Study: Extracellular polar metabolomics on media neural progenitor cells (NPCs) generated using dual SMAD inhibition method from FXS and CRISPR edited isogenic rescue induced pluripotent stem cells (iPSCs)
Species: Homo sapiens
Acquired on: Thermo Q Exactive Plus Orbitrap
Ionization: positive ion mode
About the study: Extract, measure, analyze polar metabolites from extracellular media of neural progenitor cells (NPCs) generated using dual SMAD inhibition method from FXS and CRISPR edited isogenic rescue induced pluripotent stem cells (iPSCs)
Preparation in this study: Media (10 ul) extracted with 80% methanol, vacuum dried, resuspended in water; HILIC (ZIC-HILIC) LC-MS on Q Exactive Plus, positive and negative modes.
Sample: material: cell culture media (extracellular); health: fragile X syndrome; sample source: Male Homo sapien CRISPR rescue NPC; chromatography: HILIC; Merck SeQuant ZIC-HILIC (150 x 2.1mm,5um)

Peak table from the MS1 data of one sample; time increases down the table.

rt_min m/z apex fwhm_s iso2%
8.72 87.100 1.1e5 23 -
8.72 161.092 8.2e4 16 -
8.75 118.082 1.5e5 74 -
8.75 248.233 1.2e5 47 -
8.75 192.102 1.1e5 9 -
8.75 112.095 1.0e5 103 -
8.75 227.139 7.5e4 13 -
8.77 159.076 2.4e5 19 -
8.77 180.138 1.4e5 50 -
8.77 224.139 7.2e4 16 -
8.77 257.149 7.2e4 17 -
8.80 249.054 1.4e5 10 -
8.80 176.103 1.4e5 16 -
8.80 181.133 8.3e4 19 -
8.80 206.092 7.8e4 13 -
8.82 170.129 3.0e5 80 -
8.82 98.072 1.9e5 81 -
8.82 167.118 1.5e5 84 -
8.82 166.134 1.4e5 76 -
8.82 148.133 1.3e5 17 -
8.82 159.092 1.0e5 84 -
8.82 268.127 9.6e4 64 -
8.82 221.128 7.9e4 10 -
8.82 175.108 6.8e4 11 -
8.82 114.128 6.2e4 10 -
8.84 165.113 1.1e5 53 -
8.84 153.121 9.5e4 17 -
8.84 190.071 8.2e4 30 -
8.84 228.086 7.5e4 19 -
8.84 218.092 7.1e4 20 -
8.84 200.139 7.0e4 13 -
8.89 174.102 1.0e5 54 -
8.89 178.105 7.3e4 20 -
8.89 292.186 6.0e4 10 -
8.91 176.118 3.9e5 84 -
8.91 184.073 3.6e5 27 -
8.91 180.102 1.2e5 64 -
8.91 155.154 1.2e5 50 -
8.91 126.066 9.0e4 13 -
8.91 147.055 6.0e4 16 -
8.94 268.092 3.9e5 93 -
8.94 164.128 1.2e5 27 -
8.94 131.081 7.5e4 24 -
8.96 146.980 2.4e5 144 -
8.96 287.123 8.3e4 36 -
8.96 167.093 6.6e4 6 -
8.99 119.035 9.8e4 226 -
8.99 237.196 5.8e4 13 -
9.01 140.070 2.8e5 9 -
9.01 282.202 6.3e4 33 -
9.01 202.127 6.1e4 16 -
9.03 360.149 1.4e5 29 -
9.03 105.045 1.0e5 41 -
9.03 146.027 1.0e5 19 -
9.03 85.029 8.0e4 30 -
9.03 225.144 7.3e4 16 -
9.03 238.107 6.4e4 27 -
9.06 192.032 1.8e5 29 -
9.06 73.077 1.7e5 80 -
9.06 277.150 1.4e5 14 -
9.06 279.093 9.7e4 87 -
9.06 150.102 9.0e4 59 -
9.06 214.099 7.7e4 21 -
9.06 168.102 6.6e4 9 -
9.06 246.097 5.3e4 13 -
9.08 276.118 4.4e5 11 -
9.11 388.180 1.6e5 23 -
9.11 172.071 1.5e5 13 -
9.11 136.067 1.1e5 36 -
9.11 145.049 8.4e4 44 -
9.11 105.106 8.1e4 26 -
9.11 238.176 7.8e4 17 -
9.11 87.100 6.4e4 9 -
9.13 164.118 2.6e5 64 -
9.13 114.128 5.5e4 13 -
9.15 204.179 1.1e5 84 -
9.15 148.087 1.0e5 44 -
9.15 177.095 8.0e4 19 -
9.15 152.082 6.8e4 24 -
9.15 198.112 6.5e4 29 -
9.15 140.107 5.9e4 20 -
9.18 166.046 1.0e5 69 -
9.18 206.129 8.3e4 13 -
9.18 316.189 7.3e4 11 -
9.18 87.056 6.6e4 10 -
9.18 161.096 6.3e4 10 -
9.20 163.060 8.8e4 11 -
9.20 282.119 7.8e4 31 -
9.20 298.052 7.6e4 19 -
9.20 228.086 7.1e4 10 -
9.22 105.045 9.9e4 97 -
9.22 145.062 8.7e4 73 -
9.22 156.102 8.1e4 33 -
9.22 114.078 6.6e4 21 -
9.25 212.212 1.2e5 118 -
9.25 169.133 7.5e4 44 -
9.25 127.106 6.8e4 11 -
9.25 174.160 6.3e4 11 -
9.27 326.228 8.9e4 67 -
9.30 196.116 1.5e5 58 -
9.30 120.091 8.9e4 54 -
9.30 218.081 7.1e4 7 -
9.30 103.123 7.1e4 7 -
9.30 224.139 6.7e4 14 -
9.32 268.123 1.2e5 10 -
9.32 161.092 8.0e4 33 -
9.32 182.165 7.6e4 24 -
9.34 284.994 1.2e5 23 -
9.34 320.004 8.3e4 10 -
9.34 242.102 6.6e4 16 -
9.37 204.123 1.3e5 21 -
9.37 475.098 1.3e5 10 -
9.37 285.020 9.7e4 16 -
9.37 119.083 9.5e4 76 -
9.37 149.107 8.3e4 11 -
9.37 190.086 7.8e4 39 -
9.37 81.034 6.2e4 10 -
9.37 261.088 6.1e4 11 -
9.39 263.013 2.7e5 23 -
9.39 137.071 2.6e5 26 -
9.39 304.027 1.4e5 19 -
9.39 243.134 9.7e4 20 -
9.39 192.102 8.3e4 19 -
9.39 137.984 7.5e4 13 -
9.39 220.118 6.9e4 21 -
9.39 204.113 5.9e4 13 -
9.41 215.175 3.4e5 50 -
9.41 170.096 7.2e4 19 -
9.41 175.108 5.1e4 16 -
9.44 136.055 1.0e5 24 -
9.44 130.106 7.3e4 10 -
9.44 168.102 6.5e4 17 -
9.44 273.253 5.6e4 13 -
9.46 198.080 8.9e4 31 -
9.46 225.144 7.2e4 11 -
9.49 268.115 2.9e5 76 -
9.51 165.113 8.4e4 104 -
9.51 190.071 7.6e4 21 -
9.53 141.051 2.5e5 137 -
9.53 214.126 6.9e4 23 -
9.53 228.086 6.1e4 17 -
9.53 146.027 5.7e4 20 -
9.53 155.129 4.8e4 14 -
9.56 214.099 8.1e4 10 -
9.56 147.055 6.2e4 10 -
9.56 163.133 5.7e4 9 -
9.58 137.984 7.5e4 20 -
9.60 209.149 2.1e5 74 -
9.60 140.070 1.9e5 10 -
9.60 136.097 8.5e4 74 -
9.60 180.044 6.7e4 10 -
9.63 118.082 1.0e5 10 -
9.63 105.106 9.1e4 14 -
9.63 170.096 8.5e4 20 -
9.63 195.133 8.3e4 34 -
9.63 256.983 6.9e4 26 -
9.63 249.123 6.1e4 29 -
9.63 177.095 5.9e4 14 -
9.63 220.097 5.8e4 16 -
9.65 91.055 1.3e5 20 -
9.65 282.119 7.2e4 10 -
9.68 244.066 1.6e5 13 -
9.68 339.264 8.1e4 27 -
9.68 89.072 7.8e4 17 -
9.68 243.032 7.3e4 9 -
9.68 96.064 6.1e4 26 -
9.68 270.097 5.9e4 14 -
9.68 168.102 5.6e4 7 -
9.68 267.963 4.7e4 19 -
9.70 131.081 1.1e5 33 -
9.70 119.085 8.7e4 61 -
9.70 260.044 7.2e4 11 -
9.70 209.128 6.0e4 30 -
9.70 282.202 5.6e4 11 -
9.72 268.084 1.6e5 94 -
9.72 250.176 9.2e4 47 -
9.72 105.099 9.0e4 74 -
9.72 85.029 7.3e4 14 -
9.72 126.066 6.9e4 16 -
9.75 132.121 2.9e5 21 -
9.75 220.133 7.8e4 44 -
9.75 148.116 7.7e4 39 -
9.75 174.076 7.4e4 36 -
9.75 248.196 7.2e4 28 -
9.75 129.055 6.8e4 21 -
9.75 238.118 5.3e4 10 -
9.77 72.045 1.0e5 113 -
9.77 219.134 8.8e4 47 -
9.77 146.137 8.8e4 50 -
9.77 228.123 8.4e4 16 -
9.77 134.117 7.4e4 26 -
9.77 161.096 6.4e4 9 -
9.77 103.123 5.2e4 14 -
9.77 253.118 5.1e4 16 -
9.82 104.114 4.4e5 16 -
9.82 136.067 1.4e5 30 -
9.82 452.880 1.2e5 93 -
9.82 163.133 7.2e4 11 -
9.84 207.113 8.6e4 13 -
9.84 91.095 6.5e4 40 -
9.84 104.125 5.9e4 7 -
9.87 122.006 1.3e5 118 -
9.87 75.056 5.9e4 17 -
9.87 188.139 5.6e4 20 -
9.89 271.111 8.1e4 9 -
9.89 179.990 7.1e4 19 -
9.89 268.245 6.6e4 14 -
9.91 101.116 6.4e4 14 -
9.94 126.066 7.1e4 14 -
9.94 284.125 5.7e4 9 -
9.96 128.953 2.7e5 97 -
9.96 137.071 2.1e5 27 -
9.96 136.076 1.0e5 20 -
9.96 112.039 1.0e5 185 -
9.96 124.052 1.0e5 19 -
9.96 97.040 5.5e4 9 -
9.96 217.097 5.2e4 23 -
9.98 104.096 3.6e5 10 -
9.98 182.084 1.6e5 17 -
9.98 136.056 1.3e5 10 -
9.98 351.937 9.4e4 74 -
9.98 282.119 7.6e4 13 -
9.98 175.108 7.6e4 24 -
10.01 126.102 3.3e5 6 -
10.01 221.186 2.8e5 33 -
10.01 166.134 1.1e5 26 -
10.01 151.061 8.2e4 10 -
10.01 165.068 7.6e4 26 -
10.03 267.118 3.3e5 31 -
10.03 154.097 9.4e4 125 -
10.03 144.138 9.1e4 38 -
10.03 122.060 8.0e4 23 -
10.03 147.055 6.2e4 19 -
10.03 213.094 5.7e4 17 -
10.06 337.171 1.4e5 17 -
10.06 136.054 6.9e4 13 -
10.06 179.154 6.8e4 10 -
10.06 220.118 6.5e4 26 -
10.06 243.133 5.7e4 17 -
10.08 156.990 1.2e5 113 -
10.08 122.066 1.1e5 11 -
10.08 253.118 6.6e4 37 -
10.08 217.118 5.7e4 9 -
10.08 268.076 5.0e4 10 -
10.10 265.097 3.1e5 29 -
10.10 140.070 2.3e5 63 -
10.10 123.068 2.3e5 31 -
10.10 176.070 1.0e5 53 -
10.10 236.112 8.5e4 83 -
10.10 177.066 7.3e4 64 -
10.10 145.047 6.9e4 21 -
10.10 152.082 6.4e4 10 -
10.10 169.133 6.2e4 14 -
10.10 150.112 5.7e4 14 -
10.10 222.116 5.1e4 10 -
10.13 278.994 8.1e4 29 -
10.13 182.165 7.0e4 30 -
10.13 190.097 6.8e4 21 -
10.13 203.081 6.6e4 31 -
10.15 155.154 8.2e4 53 -
10.15 148.087 6.6e4 27 -
10.17 268.118 2.8e5 20 -
10.17 388.342 5.0e4 13 -
10.20 146.043 3.7e5 31 -
10.20 375.937 1.0e5 96 -
10.20 120.081 8.2e4 94 -
10.22 268.080 8.9e4 17 -
10.22 114.078 6.0e4 21 -
10.22 137.107 5.4e4 21 -
10.25 119.084 9.6e4 51 -
10.25 113.029 8.1e4 33 -
10.25 136.097 7.1e4 109 -
10.25 259.950 6.8e4 19 -
10.25 167.093 6.1e4 40 -
10.25 192.102 5.7e4 31 -
10.27 137.071 1.5e5 7 -
10.27 215.677 8.0e4 16 -
10.27 161.128 7.4e4 44 -
10.27 195.076 6.4e4 51 -
10.29 163.098 3.7e5 29 -
10.29 122.067 1.2e5 23 -
10.29 270.097 6.0e4 27 -
10.32 442.146 3.2e5 13 -
10.32 179.990 7.5e4 24 -
10.32 219.134 7.2e4 19 -
10.34 150.091 9.1e4 56 -
10.34 268.131 7.2e4 27 -
10.34 189.159 5.3e4 6 -
10.37 127.123 4.3e5 67 -
10.37 295.093 1.3e5 11 -
10.37 268.084 1.2e5 10 -
10.37 254.102 9.1e4 47 -
10.37 427.094 8.4e4 26 -
10.37 165.067 6.9e4 13 -
10.37 105.106 6.9e4 11 -
10.37 196.116 6.2e4 29 -
10.37 91.095 6.2e4 41 -
10.37 126.066 5.5e4 16 -
10.37 247.101 5.4e4 11 -
10.39 252.086 8.5e4 128 -
10.39 204.123 6.0e4 10 -
10.39 271.111 5.8e4 14 -
10.41 175.144 2.0e5 37 -
10.41 136.075 1.7e5 30 -
10.41 91.055 1.3e5 71 -
10.41 214.107 8.5e4 174 -
10.41 111.064 7.3e4 14 -
10.41 169.133 5.8e4 9 -
10.41 149.107 4.9e4 11 -
10.44 126.102 4.5e5 29 -
10.44 218.081 9.0e4 41 -
10.44 146.137 8.7e4 17 -
10.44 238.118 4.7e4 11 -
10.46 206.025 1.8e5 20 -
10.46 105.106 8.8e4 17 -
10.46 259.128 8.6e4 33 -
10.46 130.123 8.2e4 46 -
10.46 149.082 6.3e4 39 -
10.46 207.076 5.9e4 23 -
10.46 268.152 5.9e4 11 -
10.48 136.067 1.2e5 51 -
10.48 233.092 9.5e4 135 -
10.48 182.165 6.8e4 11 -
10.48 292.186 5.3e4 9 -
10.51 137.984 1.0e5 39 -
10.51 221.017 7.4e4 10 -
10.51 159.091 6.6e4 16 -
10.53 134.117 1.7e5 26 -
10.53 215.139 1.1e5 24 -
10.53 208.097 9.9e4 123 -
10.53 190.086 8.1e4 39 -
10.53 238.176 8.0e4 16 -
10.53 161.092 7.4e4 110 -
10.53 181.031 7.1e4 23 -
10.53 148.087 7.0e4 27 -
10.53 127.050 6.9e4 37 -
10.53 217.097 6.4e4 14 -
10.53 150.112 5.8e4 10 -
10.56 239.106 4.8e5 63 -
10.56 282.202 8.2e4 43 -
10.56 158.117 7.8e4 37 -
10.56 161.096 5.6e4 20 -
10.58 126.102 4.2e5 6 -
10.58 231.181 6.7e4 21 -
10.58 166.134 5.7e4 7 -
10.60 137.071 1.9e5 11 -
10.60 136.056 1.2e5 21 -
10.60 118.082 1.2e5 56 -
10.60 105.099 1.1e5 46 -
10.60 311.944 1.0e5 44 -
10.60 312.212 8.3e4 23 -
10.60 267.963 5.7e4 10 -
10.63 188.176 1.8e5 37 -
10.63 131.081 8.6e4 220 -
10.63 228.123 6.6e4 27 -
10.63 116.126 6.5e4 11 -
10.63 282.119 6.4e4 56 -
10.63 335.944 5.7e4 16 -
10.65 158.129 1.7e5 24 -
10.65 118.091 1.2e5 53 -
10.65 105.106 9.9e4 10 -
10.65 81.034 9.6e4 21 -
10.65 183.080 9.4e4 23 -
10.65 75.056 6.4e4 49 -
10.65 156.138 5.3e4 19 -
10.67 298.197 9.0e4 33 -
10.67 174.112 6.0e4 16 -
10.67 219.113 5.4e4 9 -
10.70 268.084 1.7e5 175 -
10.70 141.121 1.0e5 90 -
10.70 88.079 9.5e4 7 -
10.70 170.096 7.1e4 54 -
10.70 219.134 6.4e4 24 -
10.70 169.133 5.2e4 10 -
10.72 183.113 2.4e5 110 -
10.72 168.113 8.7e4 49 -
10.72 179.154 8.6e4 33 -
10.72 207.113 8.6e4 112 -
10.72 190.097 8.1e4 96 -
10.72 198.112 7.6e4 63 -
10.72 220.097 6.6e4 9 -
10.72 89.073 6.1e4 29 -
10.72 97.048 5.2e4 26 -
10.72 94.045 4.9e4 14 -
10.72 227.139 4.8e4 11 -
10.75 126.103 4.1e5 16 -
10.75 140.070 1.8e5 11 -
10.75 120.091 9.0e4 60 -
10.75 142.105 7.5e4 109 -
10.75 203.081 5.2e4 13 -
10.77 198.123 7.7e4 89 -
10.77 316.189 5.2e4 10 -
10.77 105.074 5.1e4 49 -
10.79 137.071 2.2e5 9 -
10.79 215.081 4.6e4 9 -
10.82 195.106 2.3e5 17 -
10.84 309.129 1.7e5 14 -
10.84 262.887 9.5e4 16 -
10.84 182.092 6.7e4 70 -
10.84 253.118 5.9e4 11 -
